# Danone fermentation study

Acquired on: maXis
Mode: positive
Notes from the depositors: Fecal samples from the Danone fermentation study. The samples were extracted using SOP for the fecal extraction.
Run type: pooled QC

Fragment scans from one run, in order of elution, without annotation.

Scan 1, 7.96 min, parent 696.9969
91.035|492, 117.090|999, 175.129|611, 186.119|701, 215.148|492, 299.286|477, 311.298|581, 337.106|656, 382.860|492, 423.107|477, 482.378|507, 675.439|477, 688.479|551, 693.466|492

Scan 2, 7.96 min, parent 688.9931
117.090|999, 175.134|525, 186.124|536, 186.913|128, 204.166|121, 215.147|249, 244.164|239, 291.222|142, 299.742|166, 407.320|128, 488.333|173, 505.324|118, 545.363|156, 603.393|142

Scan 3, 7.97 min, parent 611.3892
81.029|44, 87.044|278, 145.088|35, 175.133|24, 200.091|24, 200.123|88, 203.126|30, 258.167|36, 588.896|34, 600.308|23, 608.911|169, 609.265|22, 609.411|224, 611.389|999

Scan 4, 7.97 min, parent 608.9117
81.029|267, 87.044|999, 88.045|321, 175.137|149, 200.121|258, 203.131|212, 229.146|479, 255.163|167, 293.192|140, 317.210|172, 588.394|203, 601.435|136, 606.355|149, 608.917|420

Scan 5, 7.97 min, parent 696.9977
78.064|190, 81.032|293, 117.090|999, 175.131|242, 215.150|335, 244.164|288, 291.220|371, 309.229|324, 311.206|216, 312.236|263, 331.219|278, 611.896|211, 688.988|407, 697.005|762

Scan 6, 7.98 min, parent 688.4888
117.090|999, 175.137|384, 186.126|346, 215.144|113, 233.175|336, 234.182|165, 244.164|273, 291.211|150, 302.212|161, 331.232|92, 371.242|96, 389.257|123, 407.304|121, 429.289|223

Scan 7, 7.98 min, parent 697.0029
81.031|177, 117.091|795, 175.135|524, 186.124|232, 215.146|458, 233.189|237, 273.184|232, 291.220|281, 293.199|177, 337.106|270, 679.484|182, 688.485|237, 688.999|221, 697.003|999

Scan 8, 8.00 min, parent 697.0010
115.075|108, 117.090|480, 175.133|482, 186.122|455, 215.141|158, 233.179|202, 244.165|232, 273.188|135, 337.103|117, 338.121|138, 686.003|92, 688.513|140, 688.995|115, 697.001|999

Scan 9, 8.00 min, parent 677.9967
87.046|119, 101.102|99, 117.089|576, 157.120|74, 166.128|66, 175.134|420, 204.154|158, 233.175|280, 304.863|60, 333.145|71, 337.104|707, 338.107|67, 365.137|999, 366.137|255

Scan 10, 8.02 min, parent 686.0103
115.074|296, 117.091|999, 175.131|410, 186.126|205, 204.158|118, 215.112|124, 215.143|346, 233.182|151, 244.170|222, 273.188|182, 292.230|128, 302.212|242, 389.253|235, 604.111|135

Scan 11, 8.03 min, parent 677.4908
115.077|146, 117.090|391, 173.118|57, 175.135|198, 204.152|84, 224.164|60, 233.179|199, 291.211|71, 320.823|70, 337.105|485, 338.106|221, 365.136|999, 366.142|252, 367.137|70

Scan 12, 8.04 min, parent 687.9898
87.047|158, 115.074|125, 117.091|999, 175.133|394, 186.123|143, 214.139|182, 215.144|331, 233.178|128, 244.166|349, 255.156|149, 273.188|403, 291.214|182, 337.104|131, 447.817|131

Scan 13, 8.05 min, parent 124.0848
83.057|36, 115.963|39, 124.086|999

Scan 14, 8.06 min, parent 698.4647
99.078|143, 175.135|458, 186.121|271, 233.175|179, 244.173|211, 261.840|139, 316.211|143, 591.099|143, 611.948|171, 688.480|183, 689.487|139, 695.992|279, 696.479|139, 698.467|999

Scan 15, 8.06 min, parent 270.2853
119.088|999, 164.933|709, 229.992|613, 230.063|774, 251.204|580, 253.265|548

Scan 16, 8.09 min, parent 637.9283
87.043|999, 200.118|442, 203.124|374, 206.100|265, 278.091|217, 281.248|217, 283.287|231, 311.299|285, 417.275|265, 590.610|231, 599.005|231, 635.141|795, 635.900|299, 636.156|428

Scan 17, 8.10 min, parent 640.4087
87.044|274, 87.075|35, 185.126|35, 233.177|35, 258.173|49, 263.058|42, 322.228|36, 329.026|35, 632.416|39, 637.551|36, 637.747|35, 637.927|154, 638.433|139, 640.412|999

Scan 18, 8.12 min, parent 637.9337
81.026|154, 87.044|999, 159.140|95, 200.121|100, 203.124|165, 229.142|118, 283.267|198, 345.729|106, 377.275|127, 521.083|98, 635.147|124, 635.451|154, 635.969|106, 637.929|925

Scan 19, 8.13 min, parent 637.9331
81.031|216, 87.043|999, 145.084|112, 156.070|79, 200.119|94, 258.161|94, 261.169|84, 283.265|87, 494.797|92, 617.403|107, 617.909|102, 635.453|245, 635.948|166, 637.931|694

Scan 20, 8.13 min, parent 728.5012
87.044|58, 117.093|96, 175.135|83, 215.147|103, 233.176|51, 256.161|47, 273.169|62, 302.217|77, 365.137|49, 563.397|47, 724.607|152, 726.044|253, 726.527|151, 728.498|999

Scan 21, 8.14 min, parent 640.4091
87.044|258, 117.087|22, 200.124|67, 203.126|21, 229.137|30, 261.168|23, 287.182|39, 287.685|22, 299.149|27, 316.204|33, 588.877|26, 637.931|259, 638.440|192, 640.409|999

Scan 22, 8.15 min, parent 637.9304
87.043|999, 99.080|94, 161.081|75, 197.116|80, 229.147|82, 261.174|144, 283.270|152, 287.697|94, 309.274|97, 329.244|104, 493.331|77, 591.361|117, 635.458|184, 637.929|529

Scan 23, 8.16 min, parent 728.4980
117.092|58, 175.130|41, 215.144|24, 244.139|30, 314.193|20, 331.226|43, 337.105|19, 365.127|20, 717.496|39, 718.020|27, 718.532|21, 726.021|143, 726.522|125, 728.500|999

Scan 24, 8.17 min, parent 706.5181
101.099|229, 117.092|999, 146.112|84, 157.122|84, 166.129|140, 175.135|534, 204.154|498, 205.155|86, 233.177|254, 262.202|86, 365.140|712, 667.605|92, 703.627|112, 704.453|86

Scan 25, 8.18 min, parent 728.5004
81.031|33, 117.091|96, 157.124|23, 175.135|57, 215.145|48, 273.183|38, 291.224|21, 337.105|28, 717.508|36, 725.827|22, 726.018|101, 726.170|26, 726.519|140, 728.500|999

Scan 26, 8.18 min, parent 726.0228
99.081|317, 101.059|176, 117.091|831, 175.137|243, 233.175|372, 302.205|235, 331.211|200, 337.105|517, 360.265|298, 389.252|176, 717.504|294, 717.996|192, 718.517|188, 726.023|999

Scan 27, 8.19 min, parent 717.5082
81.032|250, 99.080|126, 117.091|999, 175.132|495, 186.124|507, 215.145|267, 233.174|272, 244.167|336, 255.155|98, 273.188|163, 291.218|112, 302.206|102, 331.215|105, 447.298|101

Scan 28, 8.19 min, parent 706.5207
101.094|151, 115.075|257, 117.090|999, 175.132|860, 176.138|276, 204.153|198, 233.175|309, 262.192|132, 291.211|158, 291.721|177, 337.118|146, 365.137|723, 366.137|146, 703.614|163

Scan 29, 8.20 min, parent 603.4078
87.045|48, 164.930|52, 221.111|54, 233.195|62, 262.906|48, 294.986|84, 351.238|58, 427.737|62, 490.934|52, 503.139|56, 558.993|62, 574.915|84, 601.441|54, 603.412|999

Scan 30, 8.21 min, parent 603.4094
140.069|74, 157.124|78, 175.132|69, 177.118|78, 236.168|69, 273.201|128, 284.222|61, 287.162|69, 365.132|104, 386.773|63, 562.789|58, 592.295|93, 600.941|61, 603.409|999

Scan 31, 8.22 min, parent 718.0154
117.091|999, 157.102|112, 173.120|109, 175.134|418, 186.122|165, 215.146|212, 233.175|465, 244.166|340, 273.184|156, 302.714|165, 308.296|131, 331.209|131, 389.278|159, 429.278|244

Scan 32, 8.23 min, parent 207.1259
96.040|20, 123.079|13, 124.088|61, 148.087|190, 165.112|366, 166.098|148, 167.100|15, 180.037|27, 207.124|999

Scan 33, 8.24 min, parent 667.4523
87.043|921, 117.095|226, 203.126|312, 229.139|281, 311.295|351, 341.212|250, 351.084|250, 525.023|250, 531.889|289, 621.209|234, 646.446|258, 664.470|265, 665.440|273, 667.453|999

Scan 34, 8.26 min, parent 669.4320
87.044|195, 99.080|25, 145.090|31, 200.122|65, 203.131|52, 258.163|42, 287.174|26, 533.348|24, 646.934|26, 647.410|27, 666.948|284, 667.452|158, 667.782|27, 669.429|999

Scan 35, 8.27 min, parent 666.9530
81.031|135, 87.044|602, 145.087|235, 175.137|108, 200.123|194, 203.128|203, 287.182|120, 333.171|92, 337.100|192, 400.236|106, 647.407|110, 664.478|176, 664.979|97, 666.957|999

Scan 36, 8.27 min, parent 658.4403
87.043|999, 88.043|87, 101.096|93, 199.011|96, 200.124|249, 203.130|126, 229.142|174, 233.186|93, 234.187|96, 282.274|90, 291.203|93, 337.106|204, 365.147|138, 461.818|147

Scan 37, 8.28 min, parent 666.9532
81.031|98, 87.044|810, 117.093|117, 118.073|76, 203.127|161, 287.186|172, 306.211|93, 341.193|79, 345.220|57, 377.253|70, 493.322|57, 664.475|113, 664.970|192, 666.950|999

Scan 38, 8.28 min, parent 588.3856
87.044|195, 99.076|80, 177.122|115, 186.914|74, 206.144|186, 233.185|96, 310.307|115, 337.099|86, 366.130|86, 388.707|90, 402.736|77, 565.377|86, 565.873|80, 588.387|999

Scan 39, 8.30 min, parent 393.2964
114.105|67, 121.029|125, 142.948|64, 149.025|999, 150.024|104, 167.037|288, 183.087|67, 301.051|77, 310.069|117, 331.190|77, 337.104|258, 378.311|61, 391.077|72, 393.300|549

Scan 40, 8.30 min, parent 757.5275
81.031|70, 99.084|49, 175.134|74, 215.146|113, 233.175|118, 331.223|45, 365.136|501, 366.145|85, 670.445|56, 754.546|45, 755.034|253, 755.445|55, 755.543|189, 757.521|999

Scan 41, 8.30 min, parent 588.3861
88.047|49, 176.133|49, 197.991|61, 206.143|88, 233.171|85, 264.182|54, 293.204|52, 322.729|73, 560.998|50, 563.071|57, 575.172|49, 585.910|177, 586.408|125, 588.385|999

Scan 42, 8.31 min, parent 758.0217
117.090|83, 175.132|91, 184.070|51, 244.167|68, 338.105|34, 365.134|153, 366.142|85, 373.150|34, 747.043|39, 748.018|32, 755.039|224, 755.540|105, 756.055|122, 758.020|999

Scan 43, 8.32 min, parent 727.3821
87.043|98, 117.091|119, 175.130|98, 200.974|55, 233.177|116, 300.230|55, 337.103|999, 338.107|54, 338.146|40, 413.287|40, 647.544|44, 725.011|80, 725.498|53, 725.842|93

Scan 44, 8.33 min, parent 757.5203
81.032|24, 117.093|59, 175.134|28, 184.070|19, 186.121|30, 233.175|20, 244.159|15, 255.154|21, 365.120|19, 703.721|19, 747.036|23, 755.045|146, 755.533|83, 757.521|999

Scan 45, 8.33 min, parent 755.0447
117.091|316, 175.132|162, 184.077|171, 186.124|139, 212.262|119, 215.143|339, 234.176|122, 255.151|151, 273.179|229, 365.138|434, 371.240|113, 747.560|119, 752.554|142, 755.045|999

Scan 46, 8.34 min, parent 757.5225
117.091|117, 175.135|50, 186.125|40, 233.177|24, 244.165|17, 273.190|30, 291.214|18, 302.209|17, 337.108|17, 365.138|77, 366.137|19, 755.040|182, 755.548|170, 757.520|999

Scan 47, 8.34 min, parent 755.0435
99.082|120, 117.092|859, 174.051|133, 175.133|344, 233.175|516, 244.165|409, 273.184|260, 302.211|237, 339.097|126, 365.146|221, 746.524|311, 747.030|191, 752.552|188, 755.053|999

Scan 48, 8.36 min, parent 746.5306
81.032|245, 87.042|200, 117.091|866, 118.094|183, 175.132|999, 186.120|257, 215.144|257, 233.179|354, 244.165|547, 273.189|364, 291.214|178, 447.298|159, 743.190|193, 744.842|166

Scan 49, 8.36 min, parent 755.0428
81.029|73, 117.090|277, 118.092|79, 175.134|144, 186.124|189, 215.146|88, 233.079|71, 244.163|70, 273.187|107, 365.135|291, 469.992|77, 563.381|93, 746.528|150, 755.042|999

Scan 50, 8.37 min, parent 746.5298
81.030|152, 117.090|999, 118.095|97, 175.133|700, 186.123|284, 215.146|227, 233.176|266, 244.165|300, 273.186|137, 291.213|122, 302.208|133, 337.104|107, 744.481|93, 744.851|146

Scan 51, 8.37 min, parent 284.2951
84.082|88, 85.104|46, 102.090|44, 109.098|42, 142.947|50, 168.972|48, 211.924|33, 216.914|55, 228.893|35, 244.894|33, 248.901|37, 260.886|42, 261.888|118, 284.298|999

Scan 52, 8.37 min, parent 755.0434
117.091|482, 157.121|102, 186.127|205, 233.173|146, 244.170|169, 291.217|124, 302.209|136, 365.134|149, 389.256|118, 447.299|100, 487.327|124, 563.381|83, 746.527|167, 755.046|999

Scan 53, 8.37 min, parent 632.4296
99.079|49, 117.078|40, 157.121|91, 182.992|36, 235.159|48, 264.185|53, 265.159|34, 273.215|37, 283.263|44, 341.986|36, 629.447|90, 629.956|63, 630.472|75, 632.434|999

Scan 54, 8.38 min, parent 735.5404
115.075|108, 117.089|662, 118.098|174, 175.135|999, 176.133|146, 204.154|291, 233.176|274, 284.814|120, 291.221|328, 337.103|231, 349.258|108, 365.144|128, 407.299|114, 733.527|191

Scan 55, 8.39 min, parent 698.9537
87.043|337, 145.091|85, 200.122|134, 203.129|83, 229.143|71, 282.827|80, 337.105|96, 389.283|74, 679.070|83, 695.964|248, 696.424|94, 696.465|154, 696.981|167, 698.957|999

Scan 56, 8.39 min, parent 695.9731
87.043|999, 115.075|172, 117.094|234, 131.088|177, 140.960|182, 164.934|124, 338.109|158, 429.283|134, 585.500|148, 675.440|277, 687.970|196, 691.515|177, 692.305|148, 693.474|301

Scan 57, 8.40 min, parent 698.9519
81.032|82, 87.044|168, 145.082|94, 200.120|57, 229.140|105, 337.111|38, 533.317|44, 675.962|60, 695.887|35, 695.975|200, 696.480|274, 696.983|109, 697.045|36, 698.956|999

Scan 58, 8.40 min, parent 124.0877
83.060|40, 124.086|999

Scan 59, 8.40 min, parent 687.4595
87.044|999, 115.073|194, 132.992|106, 145.088|100, 175.130|100, 186.121|109, 200.125|218, 203.130|236, 229.140|230, 233.079|100, 316.198|139, 349.182|118, 684.541|103, 685.561|130

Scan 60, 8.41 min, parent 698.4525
87.044|227, 117.090|25, 145.082|21, 200.119|36, 203.131|35, 233.172|22, 258.168|20, 287.183|32, 337.102|25, 417.251|21, 675.956|26, 695.971|279, 696.476|237, 698.453|999

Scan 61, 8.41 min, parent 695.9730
85.104|87, 87.044|999, 99.079|100, 101.093|92, 203.125|214, 229.143|169, 316.196|112, 337.111|96, 417.247|128, 675.451|120, 675.946|98, 687.464|96, 693.492|250, 695.971|863

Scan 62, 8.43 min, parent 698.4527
87.044|216, 88.047|22, 117.087|39, 203.127|18, 229.140|38, 256.163|19, 258.164|19, 261.171|28, 430.283|19, 475.286|18, 592.368|22, 695.973|270, 696.474|256, 698.454|999

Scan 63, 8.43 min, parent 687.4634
87.044|999, 117.094|217, 145.089|122, 175.131|240, 203.129|279, 229.146|503, 233.175|122, 261.174|128, 286.833|200, 319.215|141, 377.257|138, 447.306|122, 573.372|125, 683.941|128

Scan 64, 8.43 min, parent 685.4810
81.031|194, 87.043|999, 99.042|79, 117.088|110, 145.084|71, 200.120|206, 203.124|144, 229.145|162, 233.183|75, 258.163|162, 337.103|85, 365.140|75, 591.361|69, 683.457|169

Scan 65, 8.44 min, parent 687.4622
81.032|154, 87.044|999, 88.047|140, 173.123|116, 175.132|226, 200.122|358, 203.129|404, 258.158|183, 286.841|118, 316.205|113, 359.213|110, 377.254|129, 519.381|105, 684.442|105

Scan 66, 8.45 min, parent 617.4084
87.045|141, 89.058|72, 99.090|70, 117.089|76, 243.106|70, 363.730|74, 429.784|72, 590.945|68, 614.405|70, 614.870|74, 614.937|139, 615.438|106, 615.589|137, 617.410|999

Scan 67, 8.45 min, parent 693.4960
87.044|999, 101.007|126, 200.122|133, 203.129|346, 233.179|136, 341.203|129, 476.289|129, 532.384|122, 573.393|147, 591.377|140, 649.416|122, 691.415|122, 691.459|290, 693.505|758

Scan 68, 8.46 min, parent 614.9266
87.042|999, 99.079|496, 157.116|871, 177.118|323, 206.142|488, 235.168|804, 283.270|263, 338.107|255, 594.404|285, 611.385|579, 611.888|683, 612.400|856, 612.919|901, 614.935|654

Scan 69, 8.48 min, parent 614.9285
99.080|474, 117.097|310, 157.121|370, 229.845|362, 273.185|336, 337.106|448, 396.125|301, 565.382|353, 611.392|749, 611.893|999, 612.387|413, 612.419|525, 612.958|431, 614.927|680

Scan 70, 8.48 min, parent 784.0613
175.132|496, 186.127|420, 197.110|204, 291.218|388, 338.102|293, 344.767|255, 698.458|223, 699.994|210, 729.105|280, 775.813|216, 776.049|471, 781.562|210, 782.199|223, 784.066|999

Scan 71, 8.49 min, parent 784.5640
81.037|155, 115.076|364, 117.089|591, 118.094|164, 157.124|169, 168.127|155, 175.131|311, 244.164|213, 291.213|235, 396.110|182, 473.852|173, 775.559|178, 782.370|226, 784.574|999

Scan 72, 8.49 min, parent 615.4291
81.030|475, 99.080|650, 157.119|601, 233.187|369, 235.160|999, 574.373|349, 594.904|621, 611.878|689, 612.086|330, 612.402|689, 612.882|446, 613.395|398, 613.457|330, 615.424|737

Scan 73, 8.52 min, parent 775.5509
117.091|999, 175.133|692, 184.072|295, 186.125|333, 215.146|585, 233.175|295, 244.167|278, 273.182|174, 291.225|131, 302.210|176, 349.255|235, 371.235|126, 545.391|124, 619.419|138

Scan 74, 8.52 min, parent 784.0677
87.042|108, 117.092|459, 175.134|223, 184.074|137, 186.126|172, 215.143|110, 233.177|430, 302.210|125, 447.335|113, 487.325|182, 565.277|110, 775.553|103, 776.534|115, 784.061|999

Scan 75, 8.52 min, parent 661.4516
87.045|72, 117.092|58, 235.166|41, 322.240|41, 337.112|42, 429.277|57, 439.207|72, 441.266|45, 480.291|40, 604.381|43, 658.967|110, 659.013|68, 659.481|201, 661.450|999

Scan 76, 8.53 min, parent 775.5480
99.078|180, 115.075|182, 117.089|999, 175.132|593, 184.071|121, 186.125|742, 215.145|571, 231.156|118, 233.176|637, 244.167|300, 273.187|317, 273.695|168, 291.224|146, 302.205|217

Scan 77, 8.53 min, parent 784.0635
117.090|241, 175.132|550, 176.135|117, 186.123|320, 215.144|180, 233.176|137, 273.194|124, 331.214|109, 621.427|127, 698.962|155, 775.543|281, 776.540|112, 782.074|114, 784.071|999

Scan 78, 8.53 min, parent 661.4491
99.080|40, 157.125|44, 206.141|46, 215.165|61, 235.162|38, 244.170|44, 293.202|37, 293.706|53, 338.107|42, 353.321|41, 650.457|39, 658.964|93, 659.496|63, 661.451|999

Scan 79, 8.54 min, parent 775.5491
81.030|89, 87.044|119, 101.093|92, 117.091|999, 118.096|75, 175.134|415, 184.074|99, 186.124|400, 215.145|363, 233.174|258, 244.165|300, 273.189|212, 291.213|123, 302.211|103

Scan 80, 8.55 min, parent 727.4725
87.044|240, 145.083|37, 175.132|43, 200.117|44, 203.130|29, 214.137|29, 337.109|146, 341.195|31, 704.987|32, 723.990|32, 724.991|276, 725.151|31, 725.499|196, 727.472|999

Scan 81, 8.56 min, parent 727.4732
87.043|189, 88.049|20, 117.092|45, 145.085|20, 175.136|22, 200.120|48, 203.124|26, 215.152|20, 229.143|22, 337.101|34, 704.471|37, 724.993|327, 725.499|227, 727.471|999

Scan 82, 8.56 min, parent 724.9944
87.042|799, 117.090|334, 175.136|81, 200.121|169, 203.131|246, 229.143|121, 261.169|94, 337.087|79, 704.446|156, 704.507|127, 704.978|144, 722.510|357, 723.004|106, 724.996|999

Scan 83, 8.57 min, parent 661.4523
99.079|51, 148.133|45, 200.121|83, 206.138|49, 229.148|45, 244.160|44, 331.131|52, 337.112|44, 380.262|63, 495.287|51, 650.461|52, 658.966|102, 659.483|64, 661.447|999

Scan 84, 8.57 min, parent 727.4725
87.044|203, 117.092|24, 175.133|19, 200.121|26, 203.130|21, 229.138|19, 233.167|15, 258.177|17, 337.103|16, 704.477|30, 724.807|17, 724.994|343, 725.499|229, 727.473|999

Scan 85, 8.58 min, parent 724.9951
87.043|724, 139.072|95, 145.088|70, 175.131|79, 203.128|191, 229.140|91, 337.102|180, 505.803|65, 649.407|75, 704.972|113, 707.461|64, 722.524|108, 723.016|87, 724.995|999

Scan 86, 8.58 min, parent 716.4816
81.033|230, 87.044|999, 117.093|334, 145.083|145, 190.904|75, 200.121|317, 203.133|215, 229.143|166, 233.170|104, 369.788|75, 475.290|83, 533.350|98, 712.957|79, 712.999|74

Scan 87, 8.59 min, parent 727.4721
81.029|22, 87.043|143, 203.130|47, 229.147|26, 233.179|21, 337.101|25, 685.438|23, 704.455|25, 704.504|18, 704.974|32, 724.933|26, 724.999|351, 725.495|207, 727.474|999

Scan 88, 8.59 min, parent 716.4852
81.032|198, 87.043|999, 88.048|108, 117.089|168, 175.134|106, 186.125|238, 200.120|491, 203.132|226, 229.138|233, 233.164|155, 258.165|178, 261.172|219, 287.183|150, 287.684|161

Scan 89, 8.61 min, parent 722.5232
87.044|999, 145.085|263, 190.907|137, 199.086|166, 203.129|233, 258.165|196, 261.158|127, 294.209|146, 384.739|200, 617.340|127, 661.455|216, 692.082|153, 704.479|193, 722.516|503

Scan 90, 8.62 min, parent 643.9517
87.043|516, 99.085|396, 117.093|355, 205.102|302, 215.168|315, 235.159|322, 337.108|322, 359.003|342, 467.764|248, 484.667|255, 640.414|697, 640.908|999, 641.430|644, 643.949|986

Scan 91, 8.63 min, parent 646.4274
101.064|32, 115.077|54, 137.111|34, 157.122|62, 206.136|34, 283.179|33, 309.289|33, 337.105|220, 380.766|35, 594.912|38, 643.467|32, 643.951|138, 644.452|75, 646.429|999
